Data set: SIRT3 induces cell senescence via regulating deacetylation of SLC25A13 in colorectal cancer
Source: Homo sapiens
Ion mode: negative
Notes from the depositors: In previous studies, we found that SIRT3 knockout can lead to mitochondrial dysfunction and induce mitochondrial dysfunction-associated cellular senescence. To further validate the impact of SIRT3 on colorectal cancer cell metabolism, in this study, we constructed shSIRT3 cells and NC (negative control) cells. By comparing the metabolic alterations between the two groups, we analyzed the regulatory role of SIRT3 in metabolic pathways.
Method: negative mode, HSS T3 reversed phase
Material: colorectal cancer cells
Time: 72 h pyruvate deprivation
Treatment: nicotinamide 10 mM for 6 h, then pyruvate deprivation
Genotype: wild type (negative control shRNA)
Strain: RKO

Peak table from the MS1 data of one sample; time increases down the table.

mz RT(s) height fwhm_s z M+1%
172.0962 124 1.8e5 13 - -
392.0331 124 1.6e5 8 - -
297.0752 124 1.6e5 10 - -
653.1370 125 1.0e6 11 1 29
336.0495 125 9.9e5 18 - -
935.1365 125 9.9e5 16 1 34
354.0599 125 7.3e5 15 - -
669.0771 125 4.9e5 11 - -
447.0026 125 4.6e5 13 - -
390.0372 125 4.6e5 9 - -
354.9923 125 3.8e5 11 - -
228.0975 125 2.8e5 10 - -
492.0676 125 2.6e5 13 - -
957.1174 125 2.3e5 13 - -
675.1190 125 2.0e5 9 - -
689.0583 125 1.8e5 12 - -
160.0055 125 1.7e5 10 - -
518.9839 125 1.6e5 6 - -
370.0542 125 1.6e5 18 - -
482.5291 126 4.8e5 12 2 61
394.9630 126 3.1e5 16 - -
404.9919 126 2.9e5 9 - -
260.0696 126 2.4e5 8 - -
786.0690 126 2.0e5 9 - -
305.0977 126 1.7e5 5 - -
261.0716 127 9.2e5 14 1 9
293.0434 127 2.8e5 9 - -
204.0497 127 2.1e5 9 - -
390.0267 127 1.8e5 11 - -
290.0982 127 1.6e5 11 - -
101.0225 128 1.9e6 21 - -
134.0453 128 1.6e6 9 - -
96.8358 128 4.7e5 5 - -
364.0805 128 2.5e5 9 - -
98.9540 128 2.0e5 14 - -
426.9734 128 2.0e5 15 - -
197.9007 129 4.8e5 32 - -
204.0861 129 3.8e5 8 - -
205.9343 129 1.6e5 10 - -
336.0588 130 1.9e5 7 - -
